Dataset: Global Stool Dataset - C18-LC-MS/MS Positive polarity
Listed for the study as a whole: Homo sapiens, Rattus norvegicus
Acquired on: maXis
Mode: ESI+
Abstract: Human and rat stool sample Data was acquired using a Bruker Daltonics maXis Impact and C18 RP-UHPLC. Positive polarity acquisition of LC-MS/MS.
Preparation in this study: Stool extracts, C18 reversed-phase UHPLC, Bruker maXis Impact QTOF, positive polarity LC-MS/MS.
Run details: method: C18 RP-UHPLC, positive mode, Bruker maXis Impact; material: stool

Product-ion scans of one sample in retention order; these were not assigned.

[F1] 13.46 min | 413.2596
weak [0-10%]: 112.996,119.050,124.048,140.979,142.117,163.030,163.114,165.013,184.978,189.095,199.026,209.071,233.231,239.092,244.157,245.111,273.156,280.192,299.186,301.201,303.139,329.168,354.316,367.152,395.296,411.166,411.326,411.363. medium [10-30%]: 171.002,172.019,193.021,302.140,411.195. strong [30-70%]: 189.012,301.137. very strong [70-100%]: 413.261.

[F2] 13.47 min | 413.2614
weak [0-10%]: 119.084,131.968,149.093,157.091,175.119,177.047,178.086,179.066,184.882,190.010,193.195,199.139,200.018,203.133,204.183,241.036,245.139,249.108,267.812,268.997,277.136,303.144,315.112,319.236,350.298,399.346,410.365,410.457,411.160,411.247,411.321. medium [10-30%]: 171.001,189.013,302.137. very strong [70-100%]: 301.136,413.262.

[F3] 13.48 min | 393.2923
weak [0-10%]: 115.965,121.025,158.998,170.988,173.007,174.985,227.055,228.034,253.079,297.101,391.170. medium [10-30%]: 150.025. very strong [70-100%]: 149.021.

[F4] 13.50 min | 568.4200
medium [10-30%]: 158.103,224.150. strong [30-70%]: 105.069,107.084,123.078,131.085,133.099,135.115,143.083,149.128,156.088,157.099,159.116,171.113,173.129,175.145,183.115,185.130,187.146,191.139,198.136,199.146,201.162,210.136,211.147,213.152,222.136,223.144,237.162,297.214,338.255,568.426. very strong [70-100%]: 119.083,145.099,197.129,209.129.

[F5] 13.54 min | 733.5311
weak [0-10%]: 157.102,180.091,201.200,203.099,213.138,221.122,244.846,275.200,286.883,303.198,309.212,323.058,371.127,377.256,399.175,404.238,406.231,408.225,408.803,409.277,440.297,452.992,482.986,492.274,540.349,569.158,591.471,639.896,679.349,683.827,730.474,731.484,731.767. medium [10-30%]: 409.186,569.391. very strong [70-100%]: 733.532.

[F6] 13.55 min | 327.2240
medium [10-30%]: 108.087,114.963,116.970,117.948,124.088,128.955,162.168,165.110,184.020,187.169,192.870,198.861,210.886,210.912,215.895,217.887,218.946,220.860,233.883,234.888,235.885,240.878,243.888,244.884,245.027,256.257,261.885,262.890,270.263,271.198,279.108,283.216,289.866,324.324. strong [30-70%]: 325.319. very strong [70-100%]: 327.224.

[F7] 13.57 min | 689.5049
weak [0-10%]: 155.005,157.098,166.090,175.130,184.884,186.130,209.109,215.141,229.102,240.144,254.244,295.026,309.079,313.207,321.345,329.200,357.090,378.083,395.177,396.166,409.213,416.949,438.768,483.435,502.995,538.359,555.554,556.384,563.826,565.328,597.351,684.555,686.804,687.470,687.781. very strong [70-100%]: 689.506.

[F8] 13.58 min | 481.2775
weak [0-10%]: 145.101,148.083,153.026,164.978,169.155,183.931,188.082,193.123,203.011,225.154,236.145,265.176,289.085,298.251,300.246,313.160,319.183,335.014,366.196,394.273,397.330,422.332,479.336,479.418. medium [10-30%]: 95.087,103.049,155.032,243.244,286.223,292.105,293.107,326.174,359.193,374.231,461.417. very strong [70-100%]: 481.275.

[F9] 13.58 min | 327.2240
weak [0-10%]: 98.968,105.069,118.963,164.027,165.112,175.993,181.195,192.877,196.006,205.890,207.126,214.230,215.895,217.152,227.870,235.896,236.900,246.972,248.129,249.107,256.308,256.883,259.875,284.277,284.299. medium [10-30%]: 98.985,124.083,170.964,233.887,238.275,238.880,243.883,285.266,325.213,325.322. very strong [70-100%]: 327.225.

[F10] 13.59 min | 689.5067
weak [0-10%]: 117.087,144.076,175.109,176.102,284.816,312.222,335.680,355.267,378.175,409.237,429.775,437.133,468.255,479.989,621.426,638.282,661.405,674.162,687.152. medium [10-30%]: 147.059,172.111,175.131,221.104,249.170,289.146,326.188,331.215,333.281,361.164,389.229,409.184,504.775,646.206,686.440,687.460. very strong [70-100%]: 689.512.

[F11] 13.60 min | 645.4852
weak [0-10%]: 56.083,71.056,117.082,119.093,135.113,157.098,166.085,169.096,201.093,213.066,245.089,251.047,252.210,305.188,323.269,335.214,341.059,353.277,365.261,365.333,369.230,373.294,433.988,445.279,478.362,481.148,503.311,553.322,565.947,607.423,629.469,629.853,643.475,643.482. medium [10-30%]: 643.434. very strong [70-100%]: 645.480.

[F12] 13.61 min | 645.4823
weak [0-10%]: 149.122,152.111,161.135,173.021,177.119,204.112,211.094,231.222,250.191,271.228,274.153,278.236,297.117,299.155,305.171,308.175,321.237,323.270,333.219,336.242,344.020,409.201,478.436,486.991,505.348,516.549,587.447,594.056,597.481,636.381,640.334,643.455,643.479,643.495,643.753. very strong [70-100%]: 645.483.

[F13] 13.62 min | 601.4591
weak [0-10%]: 107.085,123.083,143.083,167.081,168.033,177.103,201.118,227.067,237.218,239.025,239.167,266.275,299.179,303.184,306.158,311.215,322.830,327.220,369.192,381.414,381.752,386.193,399.306,406.147,415.162,423.432,437.254,448.283,503.312,522.267,532.032,561.267,581.354,599.398,599.441. very strong [70-100%]: 601.458.

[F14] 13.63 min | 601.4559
weak [0-10%]: 82.054,87.043,109.098,127.140,184.887,199.155,208.888,209.227,238.997,241.218,333.241,341.948,361.291,374.255,381.135,387.248,401.342,410.247,420.305,423.878,427.154,434.164,439.072,456.693,475.324,484.078,527.457,531.355,545.128,583.166,586.204,593.387,595.330,595.437,599.414. very strong [70-100%]: 601.457.

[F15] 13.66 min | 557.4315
weak [0-10%]: 156.054,160.105,184.895,217.068,220.998,223.021,242.068,249.189,253.029,257.009,265.005,290.168,295.198,301.032,306.955,309.020,327.054,338.338,339.237,367.175,393.094,394.120,437.761,454.534,457.841,469.728,487.299,515.262,531.423,536.535,537.325,545.653,547.614,554.358,555.383. very strong [70-100%]: 557.432.

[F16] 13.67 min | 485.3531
weak [0-10%]: 96.094,139.111,158.064,162.906,168.035,174.985,177.127,178.134,212.987,216.038,227.988,237.283,249.038,257.730,260.106,265.064,265.951,280.126,281.125,288.994,297.065,315.208,325.988,344.220,387.154,389.116,390.336,406.095,434.370,459.267,469.358,472.127,483.269,483.528. strong [30-70%]: 483.347. very strong [70-100%]: 485.353.

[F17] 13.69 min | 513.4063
weak [0-10%]: 109.094,152.108,162.893,166.919,186.019,186.901,197.137,244.060,245.089,247.069,253.076,256.253,271.130,272.018,273.778,288.039,313.097,318.788,329.132,329.175,339.137,343.224,347.432,350.957,353.804,363.868,384.293,406.231,440.210,441.149,448.431,473.280,481.751,487.860,511.888. very strong [70-100%]: 513.405.

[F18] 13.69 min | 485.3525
weak [0-10%]: 147.117,170.108,170.157,177.114,184.885,185.009,190.977,198.073,226.017,242.857,301.143,303.150,306.934,315.077,316.037,317.211,327.058,343.210,351.251,378.849,395.723,409.338,421.239,427.183,427.212,445.285,462.258,482.462,483.419. medium [10-30%]: 193.994,221.205,482.342,483.265,483.333,483.365. very strong [70-100%]: 485.355.

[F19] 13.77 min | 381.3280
weak [0-10%]: 107.070,197.076,198.998,214.006,244.837,269.189,272.125,280.115,284.286,296.150,311.112,337.160,346.117,368.256. medium [10-30%]: 125.095,126.992,137.025,137.093,142.994,145.039,145.111,153.093,157.130,175.072,184.876,208.098,209.079,217.080,219.125,228.107,235.104,283.097,321.299,338.358,379.324. very strong [70-100%]: 381.329.

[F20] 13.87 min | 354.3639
weak [0-10%]: 89.867,92.050,96.890,102.090,113.011,116.105,123.110,130.889,139.063,139.103,144.126,145.100,148.077,162.010,172.165,172.191,185.020,189.118,189.164,205.130,210.085,229.043,259.717,262.066,284.143,284.346,285.288,295.174,295.235,297.130,313.333,321.171,337.128,352.332. strong [30-70%]: 284.287. very strong [70-100%]: 354.363.

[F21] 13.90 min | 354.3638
weak [0-10%]: 76.049,102.092,113.134,114.092,116.102,130.118,130.886,147.113,148.079,149.124,166.978,172.163,173.093,177.122,185.884,186.223,187.187,192.066,199.136,215.090,217.039,230.134,270.051,280.289,284.206,284.347,284.803,289.032,298.128,310.234,312.187,312.311. medium [10-30%]: 144.139,285.292. strong [30-70%]: 284.287. very strong [70-100%]: 354.363.

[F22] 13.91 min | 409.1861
medium [10-30%]: 113.134,119.086,125.134,133.088,141.051,151.111,156.991,157.980,158.167,191.074,193.088,198.114,199.021,239.991,241.030,241.070,249.114,250.103,261.105,265.073,269.017,271.075,272.021,283.078,284.059,293.104,294.115,311.115,311.166,327.214,333.212,351.147,360.207,364.198. strong [30-70%]: 242.045. very strong [70-100%]: 409.185.

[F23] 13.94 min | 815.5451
weak [0-10%]: 114.051,117.085,157.097,157.119,158.120,173.093,173.127,186.111,215.140,244.151,255.158,302.144,322.198,350.231,371.236,409.261,437.956,508.291,615.405,619.378,622.372,648.390,679.473,710.465,719.521,726.625,785.399,813.204,813.524,813.873. medium [10-30%]: 138.911,447.281,563.360,621.396,679.427. very strong [70-100%]: 815.544.

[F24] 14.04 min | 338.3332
weak [0-10%]: 155.055. medium [10-30%]: 97.064,116.987,121.101,126.090,126.967,126.989,135.114,149.138,156.144,160.123,163.110,171.025,195.212,201.094,219.053,221.114,231.039,245.106,253.260,262.089,272.881,275.195,281.195,284.292,291.168,296.138,297.134,298.060,298.294,308.961,330.960,334.211,335.164,335.706. very strong [70-100%]: 338.336.

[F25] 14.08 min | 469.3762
weak [0-10%]: 60.941,140.900,147.103,148.932,152.117,153.014,173.025,174.981,184.159,184.985,189.000,222.911,230.981,264.003,267.832,277.001,307.220,323.059,328.224,336.161,368.188,409.193,409.233,411.218,421.316,443.201,451.322. medium [10-30%]: 140.143,217.095,242.062,311.118,335.211,449.239,466.528,467.387. very strong [70-100%]: 469.375.

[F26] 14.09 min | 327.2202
weak [0-10%]: 137.968,140.977,156.842,185.169,201.886,215.883,218.879,223.883,228.891,229.889,233.892,234.904,235.891,243.186,245.881,255.114,279.102,285.138. medium [10-30%]: 93.068,107.047,115.962,121.096,148.086,165.109,174.174,176.079,181.158,184.982,186.214,217.881,220.856,243.873,263.887,283.161,325.201. very strong [70-100%]: 327.221.

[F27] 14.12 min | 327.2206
weak [0-10%]: 142.995. medium [10-30%]: 98.960,100.958,124.082,125.072,147.080,155.011,158.966,159.957,163.143,165.063,179.857,186.988,187.140,203.015,204.857,205.882,210.878,215.899,216.882,217.879,222.853,224.853,232.853,233.890,238.869,242.142,256.261,260.857,263.222,281.148,282.152,284.287,325.205,325.259. very strong [70-100%]: 327.220.

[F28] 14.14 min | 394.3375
weak [0-10%]: 106.065,135.097,252.158,322.245,323.251,324.256. medium [10-30%]: 134.093. very strong [70-100%]: 394.337.

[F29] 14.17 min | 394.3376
weak [0-10%]: 133.085,135.097,282.215,322.243,323.252,324.255. medium [10-30%]: 134.093. very strong [70-100%]: 394.337.

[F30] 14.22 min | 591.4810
weak [0-10%]: 236.839,262.247,271.098,273.134,283.179,314.125,317.198,321.236,329.248,347.039,351.277,589.316. medium [10-30%]: 91.054,135.033,135.116,151.074,167.110,183.060,207.074,226.945,243.208,249.212,271.907,296.792,300.123,301.060,322.266,336.701,344.150,466.129,513.089,560.602,580.706. strong [30-70%]: 589.432,589.473. very strong [70-100%]: 591.483.

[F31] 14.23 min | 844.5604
weak [0-10%]: 417.279. medium [10-30%]: 144.067,157.107,166.078,167.812,177.099,186.128,188.096,193.132,215.134,235.154,254.042,256.157,299.868,300.843,311.177,313.178,327.217,331.213,352.209,371.231,382.203,387.244,389.233,438.160,465.108,468.720,545.350,563.335,564.355,621.059,621.393,768.331,777.521,842.659. very strong [70-100%]: 844.558.

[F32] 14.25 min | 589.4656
weak [0-10%]: 107.962,168.095,181.076,184.880,220.996,228.917,255.082,257.233,261.047,305.126,311.327,316.197,317.187,321.158,323.080,353.169,355.204,363.243,373.256,395.004,415.000,421.300,439.322,446.211,464.134,473.306,545.411,547.334,560.423,573.248,573.776,583.454,586.492,587.123,587.435. very strong [70-100%]: 589.468.

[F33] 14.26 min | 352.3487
weak [0-10%]: 97.070,107.086,110.102,122.104,135.038,147.041,157.097,158.152,158.966,161.005,166.127,171.069,179.085,179.160,191.069,203.018,204.061,217.147,223.987,231.973,247.132,255.041,269.980,270.192,283.982,284.290,284.317,289.208,305.119,307.196,313.164,333.144,336.413,350.272. medium [10-30%]: 309.164. very strong [70-100%]: 352.347.

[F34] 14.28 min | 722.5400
weak [0-10%]: 115.075,149.085,168.100,177.114,197.114,242.084,243.930,244.170,303.174,371.721,380.254,387.201,388.194,388.238,389.720,416.256,457.181,496.813,498.813,518.334,532.829,533.233,542.490,542.823,589.113,628.402,650.882,651.385,671.943,673.397,686.443,687.156,719.495,720.807. medium [10-30%]: 499.284. very strong [70-100%]: 722.530.

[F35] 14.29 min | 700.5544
weak [0-10%]: 109.103,149.128,181.897,215.141,223.812,237.060,287.126,294.781,380.735,387.245,389.253,438.272,453.771,461.266,467.284,490.473,492.498,495.821,554.360,583.890,603.901,641.436,680.453,682.527,691.153. medium [10-30%]: 252.259,265.266,266.271,282.270,283.269,322.205,502.480,520.492,682.566,697.790. very strong [70-100%]: 264.263.

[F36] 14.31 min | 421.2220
weak [0-10%]: 126.962,141.080,189.003,221.050. medium [10-30%]: 100.041,130.998,146.975,148.130,148.940,152.882,154.055,167.027,167.986,168.010,171.025,181.078,184.980,200.032,203.043,232.061,278.142,282.072,296.179,309.188,321.187,322.132,360.205,365.244,375.176,377.310,405.198,419.252,419.341,421.217. strong [30-70%]: 321.133. very strong [70-100%]: 153.049.

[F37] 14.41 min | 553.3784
weak [0-10%]: 78.924,159.107,159.970,175.031,197.120,253.052,262.260,264.185,284.294,298.362,353.345,357.092,415.309,421.187,429.257,509.401,517.304,523.262,548.635. medium [10-30%]: 149.126,179.182,243.078,263.192,278.241,285.153,313.229,314.181,315.176,342.225,425.124,507.258,550.637,551.345,551.624. strong [30-70%]: 553.380. very strong [70-100%]: 313.173.

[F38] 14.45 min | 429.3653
weak [0-10%]: 58.047,95.083,113.132,121.103,151.140,159.115,163.108,172.088,175.147,177.116,178.113,179.102,189.083,201.118,227.032,233.152,247.155,293.105,303.213,315.192,333.071,370.317,373.326,427.286. medium [10-30%]: 109.098,150.097,166.088,175.108,191.103,205.117,219.129,427.330,429.364. strong [30-70%]: 149.092,177.089. very strong [70-100%]: 165.087.

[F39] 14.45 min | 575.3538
weak [0-10%]: 104.998,121.074,122.017,133.114,135.121,144.984,147.847,196.049,210.052,211.056,227.056,233.165,287.079,348.222,385.163,398.278,447.274,460.319,461.316,462.228,465.199,475.463,476.413,477.353,486.378,532.537,533.303,536.609,572.459,573.386,573.430,573.834. medium [10-30%]: 493.353. strong [30-70%]: 209.049,476.345. very strong [70-100%]: 475.342.

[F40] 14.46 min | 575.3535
weak [0-10%]: 179.101,183.022,203.213,210.054,212.008,227.062,228.060,248.198,249.193,292.047,310.157,316.383,331.762,407.117,407.209,420.252,431.953,442.977,453.131,460.333,475.200,475.431,493.347,494.348,526.471,532.540,534.386,543.486,557.462,573.364,573.488. medium [10-30%]: 494.377. strong [30-70%]: 209.050,476.343,477.354. very strong [70-100%]: 475.342.
